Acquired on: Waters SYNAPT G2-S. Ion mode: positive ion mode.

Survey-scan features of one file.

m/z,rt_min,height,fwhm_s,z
343.226,12.58,9.2e2,5,-
485.355,12.58,4.8e2,10,-
571.440,12.58,4.6e2,6,-
523.315,12.58,4.4e2,6,-
270.276,12.59,2.0e3,5,1
117.063,12.59,1.8e3,5,-
315.174,12.59,8.3e2,8,-
503.387,12.59,7.0e2,4,-
551.361,12.59,6.0e2,5,-
315.180,12.59,5.5e2,6,-
705.529,12.59,5.3e2,5,1
573.372,12.59,5.2e2,2,-
299.197,12.59,4.8e2,5,-
236.164,12.59,4.5e2,4,-
368.427,12.60,3.6e3,8,1
502.383,12.60,1.2e3,7,-
458.355,12.60,6.8e2,7,-
327.078,12.60,6.3e2,61,-
313.213,12.62,1.3e3,7,-
265.249,12.62,6.6e2,5,-
507.339,12.62,5.5e2,6,-
329.187,12.62,5.2e2,14,-
331.224,12.63,2.0e3,6,1
375.253,12.63,7.0e2,9,-
255.208,12.63,6.8e2,7,-
441.327,12.63,6.4e2,7,-
329.190,12.63,6.1e2,5,-
391.226,12.63,5.1e2,11,-
347.199,12.63,4.8e2,5,-
463.309,12.63,4.4e2,6,-
419.281,12.64,6.5e2,7,-
291.228,12.64,6.5e2,8,-
550.444,12.64,5.6e2,12,-
293.208,12.64,4.8e2,7,-
425.220,12.66,1.3e3,5,-
441.195,12.66,1.2e3,5,-
708.584,12.66,1.1e3,23,1
668.638,12.66,7.6e2,22,1
414.434,12.66,4.7e2,11,-
135.059,12.69,8.6e2,9,-
864.556,12.69,5.9e2,6,-
85.068,12.69,5.4e2,40,-
638.626,12.71,1.3e3,17,-
95.052,12.71,5.1e2,11,-
113.100,12.73,4.6e2,95,-
709.590,12.76,4.3e2,21,-
309.203,12.79,6.0e3,7,-
839.326,12.79,8.4e2,23,-
537.497,12.79,6.1e2,7,-
143.952,12.79,5.6e2,28,-
732.469,12.79,5.4e2,7,-
399.252,12.79,5.3e2,29,-
170.090,12.82,5.6e2,25,-
105.946,12.82,5.3e2,50,-
639.628,12.82,4.7e2,31,-
192.154,12.85,7.1e2,57,-
658.494,12.85,4.8e2,49,1
153.107,12.91,5.1e3,115,1
111.084,12.91,4.4e3,118,-
155.123,12.91,3.5e3,79,-
112.080,12.91,3.5e3,105,-
138.096,12.91,3.1e3,105,-
163.092,12.91,2.5e3,113,1
141.952,12.91,1.5e3,24,-
152.112,12.91,1.5e3,15,-
96.953,12.91,1.2e3,73,-
95.053,12.91,1.1e3,64,-
179.123,12.91,1.1e3,91,-
97.068,12.91,1.0e3,20,-
123.084,12.91,9.3e2,88,-
453.792,12.91,8.7e2,11,-
189.109,12.91,7.7e2,28,-
90.499,12.91,5.8e2,33,-
183.118,12.91,5.4e2,22,-
137.100,12.91,5.1e2,13,-
154.127,12.91,5.0e2,26,-
732.572,12.91,4.3e2,17,-
297.239,12.94,4.0e3,9,1
100.949,12.94,2.2e3,68,-
113.956,12.94,1.7e3,61,-
357.242,12.94,1.0e3,13,-
181.139,12.94,6.8e2,47,-
115.957,12.94,5.9e2,50,-
219.132,12.94,5.6e2,35,-
165.985,12.94,5.2e2,57,-
928.732,12.94,5.1e2,20,-
689.552,12.94,5.0e2,68,-
126.953,12.94,4.9e2,41,-
72.929,12.94,4.7e2,58,-
98.954,12.97,4.8e3,77,-
139.981,12.97,3.4e3,82,-
141.976,12.97,1.5e3,58,-
228.227,12.97,9.4e2,13,-
99.505,12.97,8.1e2,42,-
663.471,13.00,7.2e2,24,-
305.244,13.00,4.8e2,26,-
512.425,13.04,1.6e3,7,-
311.255,13.04,1.1e3,17,-
124.957,13.04,1.1e3,50,-
193.140,13.04,6.8e2,22,-
419.286,13.04,6.5e2,11,-
606.985,13.04,4.9e2,26,-
171.143,13.04,4.6e2,62,-
215.121,13.04,4.4e2,34,-
122.957,13.07,8.8e2,69,-
664.531,13.07,7.8e2,44,-
118.058,13.07,6.1e2,53,-
932.799,13.07,5.0e2,26,-
341.267,13.13,3.2e3,9,-
363.313,13.13,2.2e3,7,1
97.961,13.13,1.8e3,87,-
407.341,13.13,1.5e3,11,-
195.118,13.13,6.8e2,19,-
614.458,13.13,5.9e2,21,-
220.151,13.13,5.0e2,47,-
109.069,13.16,1.4e3,107,-
663.474,13.16,7.5e2,38,1
152.075,13.16,5.5e2,78,-
703.569,13.16,4.7e2,27,-
479.278,13.16,4.3e2,51,-
144.976,13.19,8.9e2,75,-
99.961,13.19,6.4e2,68,-
166.128,13.19,5.0e2,45,-
706.530,13.19,4.6e2,38,-
442.307,13.23,6.9e2,21,-
606.482,13.23,6.6e2,36,-
884.714,13.23,5.9e2,15,1
78.991,13.23,4.3e2,42,-
269.097,13.26,1.1e5,9,1
241.065,13.26,3.4e3,9,-
184.029,13.26,1.1e3,11,-
197.037,13.26,7.2e2,7,-
236.165,13.26,5.6e2,57,-
180.118,13.29,1.6e3,66,-
884.699,13.29,1.1e3,15,-
114.095,13.29,9.8e2,86,-
169.138,13.29,7.2e2,29,-
196.150,13.29,5.0e2,84,-
241.116,13.29,4.5e2,9,-
200.087,13.29,4.3e2,40,-
140.111,13.35,1.1e3,93,-
83.053,13.35,5.6e2,21,-
427.312,13.35,5.2e2,19,-
731.594,13.35,5.0e2,27,-
519.345,13.35,4.9e2,13,-
182.956,13.38,6.0e2,21,-
612.518,13.38,4.6e2,9,-
166.091,13.38,4.4e2,93,-
730.593,13.38,4.4e2,30,-
311.255,13.42,5.1e3,13,1
917.430,13.42,2.2e3,6,-
901.456,13.42,1.9e3,8,-
896.497,13.42,1.6e3,6,-
355.284,13.42,1.4e3,13,-
325.213,13.42,1.4e3,70,-
327.230,13.42,1.1e3,13,-
103.948,13.42,9.5e2,66,-
97.068,13.42,9.3e2,86,-
371.258,13.42,8.8e2,13,-
568.493,13.42,4.6e2,8,-
134.064,13.45,1.6e3,97,-
664.554,13.45,9.8e2,21,-
120.048,13.45,7.1e2,79,-
152.096,13.45,6.6e2,38,-
204.120,13.48,1.1e3,31,-
125.075,13.48,7.4e2,29,-
81.037,13.48,4.5e2,66,-
174.084,13.51,1.4e3,66,-
167.123,13.51,1.3e3,92,-
216.119,13.51,7.3e2,50,-
164.112,13.51,6.0e2,60,-
98.064,13.57,7.5e2,43,-
107.053,13.57,7.0e2,83,-
231.129,13.57,5.0e2,13,-
551.518,13.57,5.0e2,15,1
133.069,13.57,4.5e2,27,-
256.260,13.60,1.3e3,11,-
191.124,13.60,8.1e2,85,-
139.091,13.60,8.1e2,99,-
229.115,13.60,4.8e2,96,-
337.234,13.60,4.8e2,11,-
192.119,13.64,1.7e3,110,-
137.981,13.64,7.6e2,33,-
340.322,13.64,6.8e2,8,-
551.514,13.64,5.8e2,55,1
663.476,13.64,5.5e2,51,-
458.281,13.64,4.7e2,66,-
840.670,13.67,1.9e3,17,1
441.304,13.67,1.7e3,72,-
494.575,13.67,1.0e3,9,-
536.177,13.67,6.5e2,27,1
208.151,13.67,6.5e2,31,-
193.103,13.67,6.0e2,68,-
128.111,13.67,5.2e2,62,-
205.116,13.67,4.7e2,38,-
108.048,13.67,4.7e2,23,-
270.277,13.70,6.9e3,7,-
151.091,13.70,3.8e3,107,-
282.277,13.70,1.4e3,7,-
206.135,13.70,8.4e2,38,-
162.096,13.70,7.4e2,66,-
140.075,13.70,6.9e2,101,-
189.108,13.70,6.4e2,71,-
258.144,13.70,4.8e2,44,-
146.064,13.70,4.4e2,68,-
149.076,13.76,3.1e3,96,1
150.096,13.76,2.0e3,109,-
176.087,13.76,1.5e3,93,-
188.088,13.76,1.4e3,11,-
202.103,13.76,8.8e2,106,-
231.131,13.76,6.8e2,59,-
160.081,13.76,5.1e2,32,-
154.091,13.76,5.0e2,86,-
165.071,13.76,4.9e2,37,-
214.104,13.76,4.7e2,42,-
550.641,13.79,4.9e3,19,1
219.130,13.79,6.4e2,57,-
70.057,13.79,6.2e2,70,-
173.075,13.79,5.7e2,34,-
164.087,13.79,5.1e2,77,-
136.080,13.83,2.7e3,109,-
640.603,13.83,1.8e3,11,-
610.591,13.83,1.4e3,8,1
113.063,13.83,9.0e2,47,-
200.140,13.83,5.4e2,132,-
132.048,13.83,5.1e2,72,-
284.292,13.83,4.9e2,27,-
220.151,13.83,4.6e2,37,-
677.458,13.83,4.4e2,25,-
228.265,13.86,6.1e2,30,-
722.575,13.86,4.9e2,34,-
413.271,13.89,3.8e3,11,1
429.245,13.89,2.6e3,11,1
181.103,13.89,1.0e3,65,-
149.017,13.89,7.8e2,17,-
169.140,13.89,6.6e2,27,-
393.301,13.92,3.5e3,11,-
409.277,13.92,8.3e2,9,-
135.060,13.92,8.0e2,60,-
245.147,13.92,6.1e2,36,-
203.099,13.92,4.5e2,75,-
187.092,13.98,5.2e2,103,-
457.297,13.98,4.6e2,36,-
123.059,13.98,4.6e2,71,-
124.080,14.01,4.0e3,109,-
285.094,14.01,6.8e2,20,-
441.327,14.01,5.8e2,27,-
176.113,14.01,5.0e2,21,-
110.064,14.05,3.9e3,109,-
175.092,14.05,2.2e3,93,-
177.107,14.05,1.8e3,61,-
148.080,14.05,1.6e3,105,-
125.100,14.05,7.7e2,116,-
733.556,14.05,5.1e2,15,-
126.095,14.08,2.4e3,113,-
796.642,14.08,2.3e3,22,1
178.103,14.08,1.6e3,91,-
190.103,14.08,1.6e3,32,-
161.076,14.08,1.5e3,75,-
133.056,14.08,1.3e3,63,-
696.670,14.08,9.9e2,13,1
111.071,14.08,9.3e2,111,-
233.147,14.08,6.5e2,19,-
122.064,14.11,3.1e3,93,-
165.107,14.11,2.1e3,86,-
137.075,14.11,1.5e3,69,-
194.135,14.11,1.3e3,96,-
217.115,14.11,7.5e2,71,-
243.131,14.11,6.8e2,19,-
167.086,14.11,6.4e2,72,-
121.069,14.11,5.7e2,90,-
205.140,14.11,4.9e2,15,-
218.136,14.15,6.7e2,26,-
215.100,14.15,5.3e2,90,-
723.078,14.15,4.8e2,23,-
666.659,14.20,1.1e3,16,1
204.120,14.20,9.1e2,27,-
635.505,14.20,8.5e2,26,1
147.060,14.20,5.7e2,89,-
717.532,14.20,4.7e2,28,-
570.436,14.20,4.5e2,32,-
720.548,14.23,7.0e2,34,-
734.565,14.23,4.8e2,49,-
229.137,14.26,6.1e2,21,-
457.279,14.29,1.4e3,95,1
747.578,14.29,7.5e2,26,-
636.012,14.29,7.0e2,13,-
691.512,14.29,6.7e2,32,1
931.793,14.29,6.0e2,85,-
761.588,14.29,4.4e2,15,-
948.774,14.31,7.4e2,28,1
496.430,14.31,6.9e2,9,-
181.104,14.31,5.9e2,12,-
413.328,14.34,8.0e2,8,-
473.315,14.34,7.2e2,10,-
457.357,14.34,6.1e2,10,-
435.371,14.34,4.4e2,10,-
565.327,14.34,4.3e2,13,-
719.544,14.37,1.6e3,25,-
385.274,14.37,9.2e2,8,-
182.184,14.37,8.0e2,21,-
173.077,14.37,5.9e2,26,-
789.630,14.37,4.7e2,10,-
256.128,14.37,4.4e2,35,-
947.765,14.42,1.0e3,19,-
523.612,14.42,9.8e2,11,-
95.053,14.42,8.1e2,14,-
761.600,14.42,6.8e2,15,-
840.322,14.42,6.0e2,70,1
705.528,14.44,1.2e3,19,1
122.917,14.44,8.3e2,13,-
636.006,14.44,5.4e2,10,-
752.613,14.46,2.1e3,12,1
522.608,14.46,1.7e3,14,-
242.922,14.46,7.0e2,17,-
733.563,14.46,6.7e2,34,-
258.897,14.46,5.8e2,11,-
206.136,14.48,5.8e2,17,-
773.539,14.48,4.4e2,8,-
621.394,14.51,5.3e2,27,-
125.064,14.51,4.6e2,14,-
338.342,14.55,2.1e3,9,-
122.956,14.55,1.2e3,13,-
78.991,14.55,7.5e2,13,-
100.502,14.55,6.5e2,12,-
101.957,14.55,4.5e2,13,-
115.957,14.57,1.7e3,11,-
99.961,14.57,1.4e3,10,-
99.505,14.57,1.1e3,11,-
250.858,14.57,8.2e2,8,-
69.986,14.57,6.0e2,6,-
117.952,14.57,5.6e2,12,-
248.859,14.57,5.1e2,10,-
98.954,14.61,2.0e4,10,-
84.952,14.61,1.7e4,6,-
139.981,14.61,1.4e4,10,1
100.949,14.61,7.1e3,10,1
453.792,14.61,3.7e3,8,1
230.887,14.61,3.2e3,6,-
124.957,14.61,3.1e3,10,-
140.989,14.61,2.0e3,8,-
90.499,14.61,1.3e3,10,-
165.985,14.61,1.3e3,11,-
143.952,14.61,1.2e3,12,-
91.497,14.61,1.1e3,8,-
126.953,14.61,9.3e2,11,-
186.997,14.61,6.5e2,8,-
143.974,14.61,5.7e2,8,-
490.825,14.61,5.2e2,9,-
451.796,14.61,5.2e2,9,-
167.981,14.61,4.6e2,10,-
184.879,14.65,1.2e3,8,-
87.997,14.65,5.8e2,11,-
138.965,14.65,5.6e2,14,-
114.095,14.70,1.3e3,5,-
449.799,14.70,5.5e2,12,-
137.957,14.71,8.3e2,12,-
103.949,14.75,5.9e2,12,-
101.942,14.87,1.4e3,9,-
142.970,14.87,7.1e2,9,-
